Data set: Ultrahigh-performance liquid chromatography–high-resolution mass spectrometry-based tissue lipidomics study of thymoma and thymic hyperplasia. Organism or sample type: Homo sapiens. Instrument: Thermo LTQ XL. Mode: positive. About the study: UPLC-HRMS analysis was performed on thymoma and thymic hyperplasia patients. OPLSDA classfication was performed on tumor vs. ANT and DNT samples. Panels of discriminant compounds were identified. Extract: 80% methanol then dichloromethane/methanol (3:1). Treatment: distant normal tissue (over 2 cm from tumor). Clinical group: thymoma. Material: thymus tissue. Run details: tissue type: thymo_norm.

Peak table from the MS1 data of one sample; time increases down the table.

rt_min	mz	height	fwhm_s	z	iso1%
10.37	196.786	5.6e3	4	-	-
10.37	273.493	3.8e3	13	-	-
10.39	198.670	2.5e3	8	-	-
10.40	150.112	6.8e3	32	-	-
10.40	775.599	4.0e3	21	1	26
10.46	196.784	5.1e3	5	-	-
10.46	768.643	3.2e3	34	-	-
10.48	720.588	3.9e4	17	1	34
10.48	622.610	1.0e4	16	1	51
10.50	159.149	3.6e3	42	-	-
10.52	156.149	3.0e3	65	-	-
10.54	118.122	4.8e3	39	-	-
10.56	635.541	1.8e4	16	1	19
10.56	586.538	5.5e3	19	-	-
10.57	594.591	8.7e3	28	-	-
10.57	968.802	2.5e3	26	-	-
10.57	754.570	2.5e3	9	-	-
10.59	628.548	3.2e3	90	-	-
10.61	634.539	6.3e4	13	-	-
10.63	198.673	3.8e3	16	-	-
10.63	125.985	2.9e3	25	-	-
10.63	614.560	2.8e3	20	-	-
10.65	967.796	6.0e3	30	-	-
10.67	938.762	4.2e3	22	-	-
10.67	549.532	3.2e3	16	-	-
10.67	595.594	3.2e3	30	-	-
10.69	796.618	1.0e4	17	1	57
10.69	196.783	6.1e3	9	-	-
10.69	748.609	5.8e3	21	-	-
10.69	487.038	3.0e3	48	-	-
10.69	564.568	2.7e3	19	-	-
10.69	794.684	2.5e3	16	-	-
10.70	612.554	4.5e4	16	1	26
10.70	584.523	2.6e4	15	1	25
10.70	665.508	6.2e3	11	1	40
10.70	681.482	3.9e3	31	-	-
10.70	239.148	2.5e3	9	-	-
10.72	429.217	2.5e3	17	-	-
10.78	691.524	3.1e3	18	1	50
10.78	116.126	2.6e3	45	-	-
10.82	524.538	7.5e3	15	1	28
10.82	325.219	4.8e3	66	-	-
10.82	993.812	4.3e3	19	-	-
10.82	198.670	3.5e3	10	-	-
10.82	794.667	2.8e3	8	-	-
10.84	611.186	3.0e3	9	-	-
10.85	111.091	4.9e4	47	-	-
10.85	964.777	1.4e4	45	1	67
10.85	166.086	3.2e3	6	-	-
10.87	756.631	5.4e3	20	1	60
10.89	992.808	4.8e3	71	-	-
10.91	770.566	6.4e3	14	1	39
10.91	522.521	4.4e3	18	1	43
10.91	158.117	3.4e3	19	-	-
10.93	115.122	5.4e4	175	-	-
10.97	196.785	5.3e3	12	-	-
10.97	210.196	2.8e3	60	-	-
10.98	624.646	2.9e3	8	-	-
11.00	620.606	1.5e4	57	1	40
11.00	950.797	3.1e3	29	-	-
11.02	150.112	4.3e3	9	-	-
11.04	623.642	4.9e3	16	-	-
11.06	102.125	5.3e3	15	-	-
11.06	808.662	3.2e3	15	-	-
11.06	429.201	2.4e3	13	-	-
11.08	113.107	6.5e4	35	-	-
11.08	838.628	4.6e3	18	1	60
11.08	352.247	2.7e3	19	-	-
11.10	597.617	2.8e3	17	-	-
11.10	864.688	2.4e3	36	1	87
11.12	948.783	5.7e3	23	1	64
11.12	144.065	3.5e3	10	-	-
11.12	638.590	3.3e3	7	-	-
11.13	740.615	4.4e3	15	-	-
11.13	198.670	4.1e3	14	-	-
11.13	687.199	2.6e3	17	-	-
11.13	980.274	2.4e3	47	-	-
11.15	260.222	2.9e3	64	-	-
11.17	712.585	5.2e3	18	-	-
11.17	666.603	3.1e3	9	-	-
11.19	638.546	4.7e3	17	1	44
11.19	738.601	4.1e3	19	1	58
11.21	631.468	1.1e4	17	1	40
11.21	936.746	7.5e3	50	1	56
11.21	610.515	5.5e3	10	1	49
11.21	797.453	5.2e3	16	-	-
11.21	638.541	4.0e3	23	-	-
11.21	920.752	3.9e3	16	1	55
11.21	576.499	3.5e3	15	-	-
11.21	782.647	3.0e3	25	-	-
11.21	610.586	2.8e3	21	-	-
11.23	198.674	4.6e3	23	-	-
11.23	593.510	3.6e3	13	-	-
11.24	663.474	1.2e4	16	1	44
11.24	196.790	6.6e3	4	-	-
11.24	602.513	3.1e3	7	-	-
11.26	772.619	4.5e4	17	1	38
11.26	615.494	3.2e4	16	1	30
11.26	990.793	1.5e4	39	1	70
11.26	962.762	1.2e4	24	1	55
